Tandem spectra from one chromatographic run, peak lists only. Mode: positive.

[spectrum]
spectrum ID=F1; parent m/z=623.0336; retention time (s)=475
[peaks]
125.9908(51)
274.9292(44)
287.9462(58)
289.9414(63)
290.9294(50)
291.9359(49)
311.9453(59)
331.9518(148)
333.9492(55)
351.9613(106)
353.9511(58)
373.9606(51)
393.9688(299)
395.9665(60)
413.9795(123)
415.9694(135)
455.9861(192)
457.9845(92)
475.9932(279)
477.9881(444)
478.9900(60)
494.0107(51)
495.9944(42)
540.0051(971)
541.0093(166)
558.0189(352)
559.0120(42)
623.0316(999)

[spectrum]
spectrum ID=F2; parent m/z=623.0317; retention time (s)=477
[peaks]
125.9917(45)
168.0019(42)
247.9297(41)
269.9352(49)
274.9310(38)
287.9485(42)
290.9273(44)
291.9365(37)
329.9548(43)
331.9541(83)
333.9491(63)
351.9575(117)
373.9630(46)
393.9676(213)
395.9704(40)
411.9801(40)
413.9778(122)
415.9713(146)
455.9880(193)
457.9832(82)
475.9923(257)
477.9904(454)
478.9825(49)
540.0072(894)
541.0076(117)
558.0176(306)
559.0219(61)
623.0330(999)

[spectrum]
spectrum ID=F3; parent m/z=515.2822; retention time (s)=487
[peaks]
126.0264(46)
167.0817(43)
173.1128(39)
181.0188(46)
185.1657(42)
198.9736(53)
208.0604(47)
209.1657(35)
213.1633(52)
229.1641(39)
230.1086(56)
241.0724(53)
273.2037(40)
285.1153(38)
286.1794(39)
309.2508(38)
339.2489(217)
365.1386(40)
381.2757(55)
404.1461(48)
515.2823(999)

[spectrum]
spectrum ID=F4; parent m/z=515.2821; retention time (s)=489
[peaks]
163.0007(71)
165.0144(34)
198.9783(39)
199.0231(36)
217.1414(35)
222.0569(36)
229.1454(39)
231.0600(35)
239.1373(36)
241.0782(37)
258.1165(35)
260.1092(39)
282.0945(42)
323.1131(33)
324.2072(32)
339.2458(199)
340.2513(49)
381.2659(57)
397.0179(35)
403.1650(36)
479.2722(36)
515.2807(999)

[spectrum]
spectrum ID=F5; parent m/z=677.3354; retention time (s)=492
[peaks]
131.0536(39)
148.0603(50)
162.0467(47)
180.0901(42)
183.1449(41)
185.0445(43)
201.1192(39)
227.1053(39)
229.1519(51)
239.0053(40)
319.0570(63)
339.2507(55)
349.1296(62)
370.0941(40)
515.1746(39)
515.2360(120)
515.2850(999)
516.2845(312)
517.2908(107)
537.2593(70)
557.2821(58)
677.3392(694)

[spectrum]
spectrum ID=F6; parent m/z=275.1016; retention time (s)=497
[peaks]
118.0619(53)
128.0611(73)
147.0452(50)
156.0790(413)
157.0766(55)
159.0918(199)
168.0807(81)
176.0762(57)
184.0745(999)
185.0778(82)
187.0054(62)
194.0558(56)
202.0864(312)
212.0681(71)
222.0564(73)
229.1250(51)
258.0746(71)
275.1040(70)

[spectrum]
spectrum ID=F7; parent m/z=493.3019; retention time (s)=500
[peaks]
95.0840(166)
111.1134(57)
123.1137(107)
129.1036(51)
137.1309(81)
141.0200(120)
160.0532(51)
161.0504(59)
162.9113(51)
180.0406(51)
185.0682(77)
195.0034(93)
197.1286(52)
207.2101(88)
225.2181(107)
230.2484(53)
239.0779(55)
243.2287(150)
244.2347(90)
245.2311(58)
248.9897(58)
260.1158(54)
293.1344(55)
299.2560(999)
300.2523(239)
317.2629(89)
410.0694(55)
446.3422(110)

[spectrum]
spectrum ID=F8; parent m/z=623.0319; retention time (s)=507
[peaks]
267.9388(42)
269.9365(35)
287.9477(47)
288.9372(37)
289.9415(67)
290.9269(57)
291.9299(41)
329.9572(40)
331.9530(170)
333.9482(35)
349.9579(39)
351.9587(100)
354.9397(35)
373.9650(48)
393.9704(233)
394.9701(36)
395.9670(47)
413.9781(136)
415.9685(177)
455.9886(212)
457.9808(61)
475.9928(255)
477.9883(384)
478.9889(62)
540.0045(999)
541.0062(95)
558.0128(313)
623.0328(953)

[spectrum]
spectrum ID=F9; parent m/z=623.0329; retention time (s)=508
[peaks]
125.9901(46)
204.9692(47)
269.9303(41)
287.9463(51)
289.9427(57)
291.9381(40)
311.9515(76)
331.9529(158)
333.9553(71)
351.9583(68)
353.9508(43)
373.9633(65)
391.9704(42)
393.9708(238)
395.9721(48)
413.9737(148)
415.9703(163)
416.9553(38)
455.9872(191)
457.9837(74)
475.9890(230)
477.9887(443)
478.9850(58)
540.0069(999)
541.0072(138)
558.0169(306)
559.0190(46)
623.0317(843)

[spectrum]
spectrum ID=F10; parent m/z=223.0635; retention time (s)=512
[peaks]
139.0605(186)
140.0785(217)
155.9750(309)
163.0393(295)
167.9709(273)
175.9591(220)
189.0362(225)
190.9977(423)
207.0321(999)
208.0336(395)
208.9820(200)
209.0130(359)
210.0167(234)
214.9863(270)

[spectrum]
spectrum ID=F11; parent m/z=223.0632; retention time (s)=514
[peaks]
97.9469(378)
130.9620(440)
155.9686(539)
156.9760(414)
167.1100(424)
167.9911(652)
169.9675(352)
190.9987(378)
196.0854(393)
207.0317(999)
209.0107(497)

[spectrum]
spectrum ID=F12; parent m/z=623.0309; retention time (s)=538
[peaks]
204.9741(35)
248.9766(38)
267.9474(37)
289.9404(81)
290.9261(40)
292.9226(55)
311.9498(41)
331.9527(140)
333.9515(58)
349.9633(54)
351.9597(65)
352.9409(50)
353.9564(57)
393.9694(228)
413.9778(182)
415.9709(195)
416.9597(37)
455.9893(203)
457.9808(65)
475.9915(242)
477.9906(373)
478.9872(46)
494.0072(40)
540.0049(922)
541.0095(138)
558.0153(333)
559.0155(51)
623.0308(999)

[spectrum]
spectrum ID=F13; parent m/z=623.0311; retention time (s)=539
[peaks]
204.9723(48)
250.9118(35)
287.9456(66)
289.9399(77)
291.9334(47)
329.9556(65)
331.9514(151)
351.9600(62)
353.9492(54)
354.9496(45)
371.9596(39)
373.9593(48)
391.9697(40)
393.9702(317)
395.9638(56)
413.9762(176)
415.9686(175)
416.9562(37)
455.9864(191)
457.9813(63)
475.9926(216)
477.9901(422)
478.9863(83)
540.0060(852)
541.0047(107)
558.0170(327)
559.0200(53)
623.0328(999)

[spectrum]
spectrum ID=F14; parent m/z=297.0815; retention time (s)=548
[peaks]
95.0858(67)
105.0726(54)
146.0558(46)
169.0354(50)
171.0116(51)
181.0748(52)
193.1332(48)
225.0424(428)
226.0407(80)
227.0398(58)
247.0145(65)
248.9911(74)
249.9922(52)
250.1695(52)
254.1555(59)
265.0239(74)
266.9601(51)
266.9995(560)
267.9980(52)
268.9933(67)
281.0523(266)
282.0495(122)
282.1870(52)
283.0301(999)
284.0282(379)
285.0223(147)
295.1671(50)

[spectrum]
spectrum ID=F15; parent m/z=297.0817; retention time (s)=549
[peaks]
107.0467(147)
142.0491(155)
168.9919(155)
183.1050(145)
189.1357(139)
214.0926(151)
221.1671(207)
222.1204(147)
225.0441(898)
226.0387(328)
247.0101(276)
248.9761(162)
248.9968(166)
249.1614(166)
250.1616(255)
253.2554(160)
254.1040(139)
254.2739(149)
265.0174(473)
266.0171(207)
266.9956(798)
268.0009(344)
268.9901(178)
269.1454(166)
281.0478(431)
283.0316(999)
284.0345(663)
285.0176(182)

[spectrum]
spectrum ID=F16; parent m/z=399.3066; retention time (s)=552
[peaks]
139.0187(52)
147.0141(56)
235.1111(63)
255.0839(67)
275.1170(55)
282.1234(53)
284.9390(61)
292.1765(55)
336.2291(76)
337.2280(100)
397.3232(55)
399.3055(999)

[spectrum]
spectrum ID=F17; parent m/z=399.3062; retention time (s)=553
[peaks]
114.0895(29)
154.0835(29)
177.0713(30)
180.1046(34)
184.0742(31)
189.0130(31)
194.0846(36)
197.0765(30)
212.0681(35)
213.1512(38)
225.1306(29)
267.1138(28)
278.0892(34)
291.1688(111)
296.2943(29)
336.2248(88)
337.2302(42)
338.2221(30)
356.1883(29)
358.2010(28)
399.3069(999)

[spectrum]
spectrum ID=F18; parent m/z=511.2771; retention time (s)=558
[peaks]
95.0848(50)
116.0669(66)
184.0704(50)
208.0628(46)
222.1130(63)
229.0471(53)
243.0129(32)
246.2392(57)
256.2632(999)
257.2684(147)
268.0548(32)
274.2713(109)
281.1049(32)
283.1274(102)
283.2612(828)
284.1520(37)
284.2627(167)
299.2985(38)
300.3029(31)
309.2709(35)
350.1129(34)
368.0574(35)

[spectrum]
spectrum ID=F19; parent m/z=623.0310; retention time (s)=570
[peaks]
204.9762(42)
248.9796(41)
269.9348(67)
287.9455(70)
289.9433(60)
290.9235(60)
291.9362(41)
331.9513(133)
333.9498(50)
351.9596(84)
352.9491(35)
353.9546(47)
393.9714(225)
395.9684(45)
413.9771(145)
415.9726(122)
455.9839(240)
457.9797(66)
475.9929(282)
477.9885(428)
478.9933(46)
540.0060(999)
541.0046(158)
558.0156(368)
559.0196(45)
623.0336(970)

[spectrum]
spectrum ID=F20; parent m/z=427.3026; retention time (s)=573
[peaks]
101.9430(40)
127.1135(62)
153.0855(40)
156.9986(35)
165.0330(38)
175.0641(35)
183.0681(35)
195.1078(50)
216.1504(42)
255.1063(36)
301.1407(44)
313.0915(35)
351.1181(36)
371.1554(35)
382.2751(37)
425.2342(81)
425.2831(992)
427.3025(999)

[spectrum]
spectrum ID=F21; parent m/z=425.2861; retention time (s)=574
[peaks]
146.0525(39)
186.9840(29)
190.0503(30)
205.0159(32)
213.1200(56)
223.1060(56)
241.1136(39)
246.0591(28)
296.0570(29)
324.3206(74)
381.3028(54)
425.2860(999)

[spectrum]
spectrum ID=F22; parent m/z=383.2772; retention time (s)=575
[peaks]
103.1215(52)
126.0528(52)
143.0798(52)
161.0958(52)
168.1098(50)
180.1039(161)
189.1384(63)
192.1019(59)
206.1154(61)
225.1602(136)
227.0829(51)
234.1101(283)
235.1387(49)
236.1218(51)
261.1650(52)
263.1357(123)
279.1664(50)
291.1206(80)
291.1714(212)
292.1660(106)
322.2113(81)
336.1957(85)
336.2249(299)
337.2317(131)
338.2379(59)
381.1557(56)
381.2876(367)
383.2747(999)

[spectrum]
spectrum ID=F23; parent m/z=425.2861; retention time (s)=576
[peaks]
167.1002(90)
169.0889(94)
169.1291(110)
188.1083(111)
193.2032(97)
209.0758(93)
213.1150(90)
215.1234(97)
269.1552(90)
280.1535(97)
307.1264(92)
316.1191(101)
324.3243(158)
379.2162(127)
380.2494(106)
423.1921(98)
423.2364(103)
425.2888(999)

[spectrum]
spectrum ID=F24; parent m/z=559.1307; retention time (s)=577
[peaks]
223.0643(71)
224.0652(43)
225.0439(84)
226.0434(41)
227.0391(68)
228.0418(17)
266.9986(10)
268.9765(10)
281.0463(11)
285.0097(39)
286.0068(15)
287.0078(56)
288.0035(14)
299.0625(57)
300.0627(32)
301.0590(91)
302.0555(20)
303.0617(14)
305.0099(15)
355.0708(24)
356.0674(24)
357.0665(72)
358.0658(41)
359.0668(15)
373.1000(18)
374.0859(9)
375.0779(10)
559.1308(999)

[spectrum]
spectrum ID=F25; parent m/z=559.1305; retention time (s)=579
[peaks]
223.0622(58)
224.0635(37)
225.0463(81)
226.0446(36)
227.0397(65)
228.0386(13)
283.0489(13)
285.0098(35)
286.0094(36)
287.0035(54)
288.0023(16)
299.0604(50)
300.0608(50)
301.0593(88)
302.0594(32)
303.0595(13)
304.0166(10)
305.0206(20)
306.0229(12)
355.0685(19)
356.0690(32)
357.0669(95)
358.0676(32)
359.0599(10)
361.0227(19)
373.0922(15)
375.0851(15)
559.1305(999)

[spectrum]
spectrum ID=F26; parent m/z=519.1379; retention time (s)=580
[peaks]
149.0457(82)
167.0532(384)
168.0489(49)
169.0511(52)
221.0832(80)
225.0413(183)
227.0379(84)
236.9551(49)
239.0979(87)
277.1209(59)
281.0500(135)
282.0551(60)
283.0314(106)
299.0620(999)
300.0584(232)
301.0599(173)
320.1585(63)
344.9739(111)
345.9803(80)
359.0295(101)
376.1914(60)
420.1688(75)
431.2075(52)
475.2523(99)
486.2610(54)
516.3571(58)
517.2723(54)
517.3607(77)

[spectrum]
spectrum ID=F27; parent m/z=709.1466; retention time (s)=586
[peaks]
113.0956(33)
155.0790(47)
167.0510(35)
191.0309(31)
223.0571(32)
225.0610(47)
227.0183(33)
239.0345(33)
299.0640(58)
300.0650(87)
310.3107(33)
311.0727(33)
355.0680(99)
356.0805(47)
357.0651(72)
358.0701(59)
361.0049(31)
361.0340(59)
370.0734(31)
373.0858(45)
424.1557(33)
437.1881(36)
453.1573(31)
707.4697(42)
709.1447(999)

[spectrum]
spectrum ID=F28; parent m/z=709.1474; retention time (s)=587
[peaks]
119.0874(57)
224.0665(54)
225.0573(90)
253.1129(54)
259.1678(46)
299.0453(47)
301.0546(113)
319.0184(47)
355.0571(44)
356.0635(83)
357.0641(105)
358.0701(53)
358.9816(54)
360.0307(66)
437.1995(48)
455.2436(46)
667.0110(54)
707.4664(55)
709.1495(999)

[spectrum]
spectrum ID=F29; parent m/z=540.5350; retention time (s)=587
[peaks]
98.0615(38)
102.0893(72)
123.0439(62)
147.0660(44)
166.0966(43)
215.0907(51)
234.1025(41)
256.2609(999)
257.2632(207)
262.0374(39)
274.2715(126)
275.2816(52)
280.1165(37)
282.2783(507)
283.2611(610)
284.2907(621)
285.0179(50)
285.3003(104)
299.3076(53)
302.3029(58)
311.2929(605)
312.2998(92)
333.1718(38)
371.2617(38)
499.2715(113)
540.5373(784)

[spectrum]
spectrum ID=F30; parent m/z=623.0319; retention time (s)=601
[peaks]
125.9920(69)
245.9374(40)
269.9409(39)
287.9436(45)
289.9388(79)
290.9245(54)
291.9373(65)
329.9566(118)
331.9532(134)
333.9473(35)
349.9619(38)
351.9585(119)
353.9521(70)
393.9713(233)
395.9655(66)
411.9784(35)
413.9774(142)
415.9706(134)
455.9896(195)
457.9759(54)
475.9915(276)
477.9880(424)
478.9882(58)
540.0060(999)
541.0081(91)
558.0184(386)
559.0205(81)
623.0314(840)

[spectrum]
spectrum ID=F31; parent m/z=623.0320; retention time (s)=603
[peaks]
168.0017(43)
287.9517(57)
288.9293(38)
289.9417(86)
290.9230(48)
329.9584(50)
331.9493(121)
332.9524(37)
333.9483(63)
351.9606(68)
373.9550(46)
393.9677(206)
395.9597(48)
411.9855(42)
413.9786(161)
415.9700(143)
416.9625(56)
455.9874(184)
457.9841(94)
475.9942(204)
477.9874(361)
478.9903(58)
496.0057(46)
520.0056(34)
540.0065(999)
541.0124(141)
558.0174(326)
623.0311(824)

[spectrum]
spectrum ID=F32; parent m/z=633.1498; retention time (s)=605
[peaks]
167.0550(31)
223.0632(109)
224.0644(59)
225.0427(68)
225.0593(67)
226.0452(36)
227.0394(50)
285.0087(69)
286.0099(44)
287.0069(67)
299.0629(101)
300.0613(73)
301.0585(100)
302.0605(37)
303.0210(24)
304.0202(23)
305.0179(27)
355.0692(88)
356.0693(83)
357.0667(165)
358.0673(72)
359.0318(25)
359.0644(28)
360.0277(35)
361.0251(71)
373.0916(34)
375.0841(23)
633.1501(999)

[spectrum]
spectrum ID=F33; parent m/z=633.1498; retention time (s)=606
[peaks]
167.0542(22)
223.0633(94)
224.0632(56)
225.0560(82)
226.0467(37)
227.0399(50)
285.0093(59)
286.0111(42)
287.0076(63)
288.0051(20)
299.0616(80)
300.0612(76)
301.0592(116)
302.0594(26)
303.0198(22)
305.0147(20)
355.0690(90)
356.0693(88)
357.0684(174)
358.0667(65)
359.0276(34)
360.0273(42)
361.0266(50)
362.0243(25)
372.1010(21)
373.0961(38)
375.0804(20)
633.1505(999)

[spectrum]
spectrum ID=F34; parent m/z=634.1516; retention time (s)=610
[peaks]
167.0556(90)
176.1118(55)
224.0606(58)
225.0584(73)
234.1043(55)
251.1271(76)
281.1369(57)
285.0172(60)
288.0118(81)
299.0804(61)
300.0602(75)
301.0556(70)
302.0565(59)
356.0678(128)
357.0484(68)
358.0707(107)
368.0648(61)
378.3359(61)
518.2018(59)
591.2692(67)
631.4365(156)
632.4521(70)
634.1506(999)

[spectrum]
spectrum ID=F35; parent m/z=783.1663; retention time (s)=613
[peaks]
102.0749(51)
124.0866(183)
223.0585(90)
224.0656(123)
225.0623(86)
226.1163(40)
227.0397(49)
264.0185(45)
299.0588(107)
301.0594(89)
302.0648(43)
355.0677(137)
356.0742(51)
357.0663(115)
358.0892(46)
359.0635(49)
361.0302(57)
392.1842(40)
447.1151(39)
483.6946(49)
496.2583(41)
607.2581(47)
607.3747(65)
648.9038(42)
663.4600(57)
779.5521(50)
781.3568(51)
783.1691(999)

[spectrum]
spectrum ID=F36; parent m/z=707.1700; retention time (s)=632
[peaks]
167.0552(43)
223.0624(103)
224.0660(41)
225.0444(54)
226.0422(21)
227.0386(24)
285.0078(43)
287.0063(48)
299.0610(131)
300.0615(43)
301.0598(96)
302.0614(33)
355.0690(121)
356.0695(113)
357.0671(174)
358.0666(48)
359.0280(90)
360.0303(72)
361.0266(89)
362.0253(24)
371.0986(23)
372.0951(28)
373.0942(39)
374.0769(24)
375.0811(28)
430.0861(21)
431.0854(45)
707.1691(999)

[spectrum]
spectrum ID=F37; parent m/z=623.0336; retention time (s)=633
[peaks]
245.9388(39)
267.9402(41)
269.9374(51)
288.9403(33)
289.9432(96)
290.9297(76)
291.9349(49)
309.9491(34)
311.9447(34)
331.9512(95)
334.9359(48)
351.9573(71)
352.9482(40)
371.9695(46)
373.9635(63)
391.9654(37)
393.9703(237)
413.9762(198)
415.9734(157)
455.9878(186)
457.9825(108)
475.9903(201)
477.0007(41)
477.9899(331)
540.0052(999)
541.0108(108)
558.0187(318)
623.0351(635)

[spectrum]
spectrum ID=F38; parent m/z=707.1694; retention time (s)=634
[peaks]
167.0552(30)
223.0638(87)
224.0632(36)
225.0441(51)
226.0453(22)
227.0405(18)
285.0083(49)
286.0093(30)
287.0059(38)
299.0605(103)
300.0605(65)
301.0591(69)
355.0683(113)
356.0695(115)
357.0672(143)
358.0670(45)
359.0274(66)
360.0276(51)
361.0261(81)
362.0268(22)
371.0998(26)
372.1013(25)
373.0951(37)
375.0769(19)
430.0886(21)
431.0852(38)
432.0851(18)
707.1692(999)

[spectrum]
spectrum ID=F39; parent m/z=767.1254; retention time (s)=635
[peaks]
707.1710(999)
708.1694(713)
709.1671(578)
710.1672(246)
711.1673(75)
712.1681(30)
767.1356(37)

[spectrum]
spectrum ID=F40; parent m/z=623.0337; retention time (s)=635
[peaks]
125.9858(46)
204.9718(53)
267.9388(45)
285.9519(39)
289.9396(96)
291.9396(60)
329.9583(59)
331.9529(128)
349.9632(48)
351.9628(102)
353.9522(75)
371.9646(37)
373.9630(60)
391.9786(57)
393.9679(131)
395.9604(51)
413.9756(113)
415.9682(127)
416.9654(45)
455.9901(228)
475.9884(145)
477.9906(327)
478.9751(53)
540.0038(999)
541.0093(70)
558.0128(256)
559.0180(50)
623.0315(791)

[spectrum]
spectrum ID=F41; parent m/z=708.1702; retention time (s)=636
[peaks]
167.0557(24)
223.0640(53)
224.0642(29)
225.0566(52)
227.0389(22)
285.0095(38)
286.0086(21)
287.0068(37)
299.0616(61)
300.0602(46)
301.0590(75)
302.0558(20)
303.0224(16)
355.0683(54)
356.0685(75)
357.0671(105)
358.0688(64)
359.0315(38)
359.0616(31)
360.0298(42)
361.0270(53)
362.0261(40)
373.0988(33)
374.0936(20)
375.0788(17)
431.0836(23)
432.0880(19)
708.1696(999)

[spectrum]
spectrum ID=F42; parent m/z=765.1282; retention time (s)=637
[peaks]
225.0448(48)
300.0639(35)
355.0717(71)
418.9845(63)
467.0986(32)
707.1019(33)
707.1697(999)
708.1697(696)
709.1741(291)
710.1704(116)
711.1746(119)

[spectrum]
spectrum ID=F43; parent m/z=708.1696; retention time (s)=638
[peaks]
167.0572(23)
169.0542(31)
223.0629(96)
224.0639(50)
225.0440(75)
226.0417(24)
285.0061(47)
286.0011(28)
287.0063(54)
299.0610(88)
300.0637(59)
301.0590(101)
302.0584(25)
303.0190(27)
355.0686(89)
356.0684(94)
357.0653(130)
358.0672(62)
359.0254(53)
359.0632(34)
360.0312(43)
361.0280(97)
362.0241(32)
363.0237(29)
371.0919(27)
373.0977(44)
431.0896(52)
708.1698(999)

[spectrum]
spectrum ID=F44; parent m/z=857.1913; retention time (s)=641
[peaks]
169.0482(64)
223.0685(88)
224.0640(76)
226.0309(39)
227.0377(73)
300.0627(54)
355.0675(98)
356.0670(122)
357.0644(47)
359.0273(59)
373.0972(61)
375.0831(51)
410.1144(40)
415.0338(59)
430.0883(42)
431.0861(104)
807.5037(43)
857.1904(999)

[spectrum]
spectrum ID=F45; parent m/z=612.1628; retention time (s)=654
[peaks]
167.0545(30)
207.0301(37)
223.0634(713)
224.0653(218)
225.0423(675)
226.0402(91)
227.0202(51)
227.0364(55)
239.0943(57)
281.0538(121)
285.0081(197)
286.0090(39)
287.0109(35)
297.0832(67)
299.0603(999)
300.0603(290)
301.0601(184)
303.0204(62)
317.0668(33)
355.0682(596)
356.0693(218)
357.0710(104)
360.0274(30)
371.0974(34)
373.0711(63)
374.0757(34)

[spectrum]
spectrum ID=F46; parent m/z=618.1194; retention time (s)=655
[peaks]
116.0717(46)
125.9905(87)
223.0639(110)
224.0597(89)
225.0496(110)
226.0475(50)
229.0409(49)
274.9304(53)
283.0433(61)
299.0694(61)
300.0605(123)
301.0643(132)
302.0610(133)
331.9538(58)
353.9440(69)
356.0761(76)
357.0591(102)
413.9341(50)
455.9897(67)
476.0002(68)
477.9838(214)
540.0082(490)
558.0211(151)
559.5117(215)
560.5222(142)
615.5782(489)
616.5807(122)
618.1186(999)

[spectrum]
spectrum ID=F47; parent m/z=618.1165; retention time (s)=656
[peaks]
225.0434(85)
226.0429(112)
227.0470(117)
290.0000(91)
299.0630(209)
300.0558(191)
301.0568(148)
302.0628(77)
303.0570(138)
351.9645(80)
356.0707(104)
357.0631(97)
358.0631(114)
393.9683(166)
413.9732(126)
415.1398(95)
415.9635(101)
455.9790(84)
457.9875(98)
475.9901(172)
477.9863(342)
540.0087(495)
558.0261(263)
559.5161(342)
561.5209(85)
615.5826(563)
616.5797(517)
618.1171(999)

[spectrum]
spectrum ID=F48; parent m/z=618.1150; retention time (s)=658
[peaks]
109.1003(108)
132.9900(108)
188.1128(118)
212.8919(123)
246.9719(123)
311.9456(159)
331.9461(117)
349.9576(135)
351.9597(272)
393.9756(436)
413.9753(126)
415.9706(303)
416.9744(111)
455.9854(243)
457.9860(122)
475.9901(408)
477.9929(451)
540.0063(855)
558.0120(314)
559.5134(606)
560.5156(472)
615.4484(194)
615.5239(160)
615.5857(999)
616.2496(171)
616.5377(112)
616.5840(823)
618.1163(595)

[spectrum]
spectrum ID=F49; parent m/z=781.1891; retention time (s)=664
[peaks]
149.0414(17)
223.0631(89)
224.0702(18)
225.0573(44)
227.0404(22)
281.0451(19)
285.0100(70)
286.0028(14)
299.0632(96)
300.0592(50)
301.0587(37)
355.0703(130)
356.0716(89)
357.0677(75)
358.0662(21)
359.0277(57)
360.0293(56)
361.0267(56)
362.0224(18)
371.1013(14)
372.1029(31)
373.1065(27)
374.0859(33)
417.0283(15)
429.0846(26)
432.0812(19)
447.1191(17)
781.1866(999)

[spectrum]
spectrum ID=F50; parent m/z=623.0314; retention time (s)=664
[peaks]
97.0681(51)
123.9955(65)
204.9722(61)
228.9749(75)
229.9301(57)
289.9530(70)
301.1313(51)
309.9520(57)
331.9512(108)
351.9578(135)
353.9669(71)
369.9702(48)
393.9676(158)
395.9660(75)
413.9708(108)
415.9762(117)
416.9705(50)
455.9873(221)
457.9825(122)
475.9483(50)
475.9925(360)
476.9921(84)
477.9905(285)
494.0090(54)
540.0049(791)
541.0146(72)
558.0152(146)
623.0295(999)

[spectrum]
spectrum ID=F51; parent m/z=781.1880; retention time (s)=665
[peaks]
167.0554(28)
223.0623(72)
224.0631(29)
225.0438(34)
285.0082(45)
286.0072(24)
287.0057(26)
297.0800(19)
299.0610(94)
300.0614(63)
301.0597(60)
302.0620(17)
303.0166(20)
355.0685(121)
356.0685(122)
357.0666(122)
358.0688(36)
359.0278(63)
360.0303(44)
361.0273(56)
362.0255(20)
371.1006(37)
372.0995(28)
373.0980(36)
429.0856(20)
430.0891(30)
431.0875(33)
781.1877(999)

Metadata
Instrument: maXis
Run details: run type: blank; method: C18 reversed phase, ESI positive, maXis Q-TOF
Dataset: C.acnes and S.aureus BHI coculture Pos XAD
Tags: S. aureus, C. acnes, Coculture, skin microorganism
